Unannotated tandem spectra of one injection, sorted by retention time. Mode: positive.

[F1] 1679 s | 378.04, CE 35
{"peaks": [[309.98, 100]]}

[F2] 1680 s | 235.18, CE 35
{"peaks": [[86.09, 100]]}

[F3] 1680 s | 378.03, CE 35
{"peaks": [[309.99, 100]]}

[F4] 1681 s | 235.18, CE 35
{"peaks": [[86.09, 100]]}

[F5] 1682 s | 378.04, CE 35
{"peaks": [[309.94, 100]]}

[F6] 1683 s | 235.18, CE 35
{"peaks": [[86.16, 100]]}

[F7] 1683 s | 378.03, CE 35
{"peaks": [[309.97, 100]]}

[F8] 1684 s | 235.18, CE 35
{"peaks": [[86.10, 100]]}

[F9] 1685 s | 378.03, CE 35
{"peaks": [[309.98, 100]]}

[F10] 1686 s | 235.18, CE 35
{"peaks": [[86.08, 100]]}

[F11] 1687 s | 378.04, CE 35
{"peaks": [[310.00, 100]]}

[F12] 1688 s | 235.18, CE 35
{"peaks": [[86.08, 100]]}

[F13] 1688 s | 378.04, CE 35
{"peaks": [[309.97, 100]]}

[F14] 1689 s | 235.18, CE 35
{"peaks": [[86.10, 100]]}

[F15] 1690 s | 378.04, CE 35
{"peaks": [[309.95, 100]]}

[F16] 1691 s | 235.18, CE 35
{"peaks": [[86.10, 100]]}

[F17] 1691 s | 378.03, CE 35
{"peaks": [[309.97, 100]]}

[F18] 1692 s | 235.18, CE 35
{"peaks": [[86.08, 100]]}

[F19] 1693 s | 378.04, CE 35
{"peaks": [[309.97, 100]]}

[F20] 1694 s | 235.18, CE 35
{"peaks": [[86.10, 100]]}

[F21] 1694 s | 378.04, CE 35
{"peaks": [[309.95, 100]]}

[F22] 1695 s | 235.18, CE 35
{"peaks": [[86.12, 100]]}

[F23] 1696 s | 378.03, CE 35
{"peaks": [[309.96, 100]]}

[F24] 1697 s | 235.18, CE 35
{"peaks": [[86.09, 100]]}

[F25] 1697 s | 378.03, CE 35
{"peaks": [[309.98, 100]]}

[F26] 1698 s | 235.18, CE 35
{"peaks": [[86.10, 100]]}

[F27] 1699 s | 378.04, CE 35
{"peaks": [[309.98, 100]]}

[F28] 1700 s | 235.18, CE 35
{"peaks": [[86.09, 100]]}

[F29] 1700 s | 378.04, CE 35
{"peaks": [[309.95, 100]]}

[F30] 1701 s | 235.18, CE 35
{"peaks": [[86.08, 100]]}

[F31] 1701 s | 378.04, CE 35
{"peaks": [[309.96, 100]]}

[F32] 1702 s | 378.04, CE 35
{"peaks": [[309.99, 100]]}

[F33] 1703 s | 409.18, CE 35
{"peaks": [[185.12, 16], [201.09, 21], [203.12, 100], [219.14, 8], [231.15, 3], [247.08, 17], [289.12, 10], [319.09, 8], [349.22, 14], [391.26, 3]]}

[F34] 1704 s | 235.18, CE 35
{"peaks": [[86.08, 100]]}

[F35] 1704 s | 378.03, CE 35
{"peaks": [[310.00, 100]]}

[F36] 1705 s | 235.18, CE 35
{"peaks": [[86.08, 100]]}

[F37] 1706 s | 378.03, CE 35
{"peaks": [[309.96, 100]]}

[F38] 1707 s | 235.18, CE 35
{"peaks": [[86.10, 100]]}

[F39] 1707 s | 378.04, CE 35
{"peaks": [[310.00, 100]]}

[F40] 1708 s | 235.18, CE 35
{"peaks": [[86.12, 100]]}

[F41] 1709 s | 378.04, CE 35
{"peaks": [[309.97, 100]]}

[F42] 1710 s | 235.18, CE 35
{"peaks": [[86.09, 100]]}

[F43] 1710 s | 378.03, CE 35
{"peaks": [[309.98, 100]]}

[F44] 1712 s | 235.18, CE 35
{"peaks": [[86.09, 100]]}

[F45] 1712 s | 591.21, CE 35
{"peaks": [[337.15, 11], [351.24, 34], [363.20, 16], [365.14, 14], [381.13, 16], [399.28, 6], [429.16, 100], [543.23, 7], [560.14, 19], [561.19, 56]]}

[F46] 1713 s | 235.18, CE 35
{"peaks": [[86.10, 100]]}

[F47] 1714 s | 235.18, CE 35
{"peaks": [[86.08, 100]]}

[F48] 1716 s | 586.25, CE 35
{"peaks": [[499.58, 48], [537.29, 41], [540.18, 100], [556.75, 36], [558.60, 39], [563.45, 36], [565.68, 31], [567.50, 33], [568.35, 62], [571.60, 42]]}

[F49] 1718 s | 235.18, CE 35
{"peaks": [[86.09, 100]]}

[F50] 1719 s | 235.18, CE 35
{"peaks": [[86.09, 100]]}

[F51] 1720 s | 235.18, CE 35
{"peaks": [[86.10, 100]]}

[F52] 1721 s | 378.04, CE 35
{"peaks": [[309.97, 100]]}

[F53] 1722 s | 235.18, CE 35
{"peaks": [[86.07, 100]]}

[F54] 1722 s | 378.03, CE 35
{"peaks": [[309.98, 100]]}

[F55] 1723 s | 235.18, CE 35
{"peaks": [[86.09, 100]]}

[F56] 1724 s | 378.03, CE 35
{"peaks": [[309.96, 100]]}

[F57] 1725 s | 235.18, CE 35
{"peaks": [[86.10, 100]]}

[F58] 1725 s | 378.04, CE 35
{"peaks": [[309.98, 100]]}

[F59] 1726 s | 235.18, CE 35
{"peaks": [[86.08, 100]]}

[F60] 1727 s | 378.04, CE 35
{"peaks": [[309.95, 100]]}

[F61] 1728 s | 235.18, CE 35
{"peaks": [[86.09, 100]]}

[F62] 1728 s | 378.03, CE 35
{"peaks": [[309.95, 100]]}

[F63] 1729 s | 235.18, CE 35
{"peaks": [[86.13, 100]]}

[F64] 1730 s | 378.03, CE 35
{"peaks": [[309.95, 100]]}

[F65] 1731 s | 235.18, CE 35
{"peaks": [[86.11, 100]]}

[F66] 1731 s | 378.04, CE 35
{"peaks": [[309.99, 100]]}

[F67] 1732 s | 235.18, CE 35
{"peaks": [[86.09, 100]]}

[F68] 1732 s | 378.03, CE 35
{"peaks": [[309.98, 100]]}

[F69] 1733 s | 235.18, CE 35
{"peaks": [[86.09, 100]]}

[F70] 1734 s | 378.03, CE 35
{"peaks": [[309.96, 100]]}

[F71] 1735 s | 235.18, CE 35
{"peaks": [[86.08, 100]]}

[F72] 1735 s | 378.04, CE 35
{"peaks": [[309.95, 100]]}

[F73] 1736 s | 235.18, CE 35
{"peaks": [[86.08, 100]]}

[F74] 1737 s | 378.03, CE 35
{"peaks": [[309.98, 100]]}

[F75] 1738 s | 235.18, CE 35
{"peaks": [[86.08, 100]]}

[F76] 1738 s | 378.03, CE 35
{"peaks": [[309.99, 100]]}

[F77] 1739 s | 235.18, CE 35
{"peaks": [[86.08, 100]]}

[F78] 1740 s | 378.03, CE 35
{"peaks": [[309.96, 100]]}

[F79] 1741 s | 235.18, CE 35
{"peaks": [[86.10, 100]]}

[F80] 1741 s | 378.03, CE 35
{"peaks": [[310.01, 100]]}

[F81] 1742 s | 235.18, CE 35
{"peaks": [[86.10, 100]]}

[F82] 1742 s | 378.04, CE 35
{"peaks": [[309.96, 100]]}

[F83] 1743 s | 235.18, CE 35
{"peaks": [[86.09, 100]]}

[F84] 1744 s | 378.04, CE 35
{"peaks": [[309.97, 100]]}

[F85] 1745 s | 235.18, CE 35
{"peaks": [[86.10, 100]]}

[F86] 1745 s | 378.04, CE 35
{"peaks": [[309.97, 100]]}

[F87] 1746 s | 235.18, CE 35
{"peaks": [[86.10, 100]]}

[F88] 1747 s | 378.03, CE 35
{"peaks": [[309.95, 100]]}

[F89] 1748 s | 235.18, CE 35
{"peaks": [[86.09, 100]]}

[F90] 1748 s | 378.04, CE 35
{"peaks": [[309.97, 100]]}

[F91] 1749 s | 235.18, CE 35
{"peaks": [[86.10, 100]]}

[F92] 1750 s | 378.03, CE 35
{"peaks": [[310.00, 100]]}

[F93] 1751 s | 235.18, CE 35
{"peaks": [[86.08, 100]]}

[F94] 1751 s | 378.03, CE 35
{"peaks": [[309.98, 100]]}

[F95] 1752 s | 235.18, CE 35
{"peaks": [[86.11, 100]]}

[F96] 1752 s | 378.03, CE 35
{"peaks": [[309.97, 100]]}

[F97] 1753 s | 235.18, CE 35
{"peaks": [[86.10, 100]]}

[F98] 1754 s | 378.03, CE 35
{"peaks": [[309.94, 100]]}

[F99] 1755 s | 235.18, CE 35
{"peaks": [[86.12, 100]]}

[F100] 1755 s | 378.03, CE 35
{"peaks": [[309.94, 100]]}

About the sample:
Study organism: Hevea brasiliensis
Mass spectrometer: LTQ-FT (Thermo Fisher Scientific)
Sample: organism: Hevea brasiliensis; tissue: leaf; isolate: KDRI2022_MSR1_SSP002
Data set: Hevea brasiliensis leaf metabolite analysis
Accession: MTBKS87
